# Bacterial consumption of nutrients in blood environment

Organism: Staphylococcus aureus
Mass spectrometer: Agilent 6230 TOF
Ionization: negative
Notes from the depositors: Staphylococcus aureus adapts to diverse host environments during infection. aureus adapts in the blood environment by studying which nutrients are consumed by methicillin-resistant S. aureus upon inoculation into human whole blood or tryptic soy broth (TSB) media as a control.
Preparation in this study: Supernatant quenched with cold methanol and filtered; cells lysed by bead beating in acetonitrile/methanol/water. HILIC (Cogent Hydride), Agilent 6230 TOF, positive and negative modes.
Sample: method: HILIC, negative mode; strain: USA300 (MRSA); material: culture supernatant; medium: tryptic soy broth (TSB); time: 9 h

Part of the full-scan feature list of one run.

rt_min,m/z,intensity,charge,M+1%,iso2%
4.37,624.305,1.2e4,-,-,-
4.37,466.252,1.1e4,-,-,-
4.37,501.234,1.1e4,-,-,-
4.37,285.084,9.9e3,-,-,-
4.37,473.229,9.4e3,-,-,-
4.37,300.042,9.4e3,-,-,-
4.37,65.999,9.1e3,-,-,-
4.37,361.131,8.8e3,-,-,-
4.37,346.152,8.4e3,-,-,-
4.37,512.257,7.8e3,-,-,-
4.37,592.279,7.6e3,-,-,-
4.37,440.165,7.1e3,-,-,-
4.37,268.900,6.5e3,-,-,-
4.37,533.230,6.3e3,-,-,-
4.37,286.947,6.2e3,-,-,-
4.38,475.263,4.1e4,1,31,45
4.38,437.230,3.4e4,-,-,-
4.38,481.244,1.9e4,-,-,-
4.38,311.110,1.2e4,-,-,-
4.38,314.202,1.2e4,-,-,-
4.38,277.082,1.0e4,-,-,-
4.38,316.045,9.2e3,-,-,-
4.38,438.216,9.1e3,-,-,-
4.38,238.930,8.8e3,-,-,-
4.38,432.174,6.7e3,-,-,-
4.38,572.306,6.2e3,-,-,-
4.38,1037.994,5.8e3,-,-,-
4.40,467.216,2.3e4,-,-,-
4.40,255.025,2.2e4,-,-,-
4.40,390.173,2.1e4,-,-,-
4.40,456.191,1.7e4,-,-,-
4.40,239.018,1.5e4,-,-,-
4.40,316.146,1.5e4,-,-,-
4.40,468.212,8.4e3,-,-,-
4.40,737.448,7.3e3,-,-,-
4.40,335.086,5.9e3,-,-,-
4.40,316.947,5.9e3,-,-,-
4.40,347.125,5.2e3,-,-,-
4.42,289.137,4.6e4,-,-,-
4.42,479.259,4.5e4,1,31,-
4.42,215.138,3.4e4,-,-,-
4.42,436.234,2.1e4,-,-,-
4.42,219.044,2.0e4,-,-,-
4.42,472.196,1.6e4,-,-,-
4.42,291.089,1.6e4,-,-,-
4.42,500.190,1.4e4,-,-,-
4.42,235.103,1.1e4,-,-,-
4.42,515.234,9.1e3,-,-,-
4.42,556.303,8.9e3,-,-,-
4.42,534.288,8.6e3,-,-,-
4.42,625.301,7.2e3,-,-,-
4.42,375.105,6.8e3,-,-,-
4.42,677.544,6.7e3,-,-,-
4.42,399.255,5.8e3,-,-,-
4.43,208.970,3.7e4,-,-,-
4.43,443.237,1.9e4,-,-,-
4.43,441.193,1.3e4,-,-,-
4.43,248.050,1.1e4,-,-,-
4.43,166.061,1.1e4,-,-,-
4.43,514.274,8.3e3,-,-,-
4.43,117.019,6.3e3,-,-,-
4.45,536.201,9.5e3,-,-,-
4.45,621.244,6.9e3,-,-,-
4.47,442.223,4.8e4,-,-,-
4.47,426.178,2.4e4,-,-,-
4.47,417.208,2.0e4,-,-,-
4.47,407.174,1.8e4,-,-,-
4.47,478.210,1.7e4,-,-,-
4.47,521.173,1.6e4,-,-,-
4.47,310.106,1.0e4,-,-,-
4.47,512.251,6.6e3,-,-,-
4.47,580.276,6.1e3,-,-,-
4.48,455.242,4.4e4,-,-,-
4.48,279.101,3.6e4,1,20,-
4.48,323.148,3.3e4,-,-,-
4.48,287.131,1.9e4,-,-,-
4.48,451.060,1.4e4,-,-,-
4.48,717.214,1.3e4,-,-,-
4.48,585.273,1.3e4,-,-,-
4.48,586.283,9.0e3,-,-,-
4.48,656.317,8.9e3,-,-,-
4.48,557.264,8.6e3,-,-,-
4.48,411.112,7.4e3,-,-,-
4.48,437.047,5.5e3,-,-,-
4.50,459.092,2.4e4,-,-,-
4.50,395.171,1.8e4,-,-,-
4.50,537.108,1.5e4,-,-,-
4.50,320.147,1.2e4,-,-,-
4.50,473.062,1.1e4,-,-,-
4.50,413.235,1.1e4,-,-,-
4.50,571.264,8.2e3,-,-,-
4.50,519.245,7.9e3,-,-,-
4.50,502.255,7.4e3,-,-,-
4.50,747.234,7.3e3,-,-,-
4.50,226.070,6.8e3,-,-,-
4.50,739.195,6.7e3,-,-,-
4.50,845.398,6.5e3,-,-,-
4.50,511.059,5.7e3,-,-,-
4.52,449.059,2.3e4,-,-,-
4.52,273.139,2.2e4,-,-,-
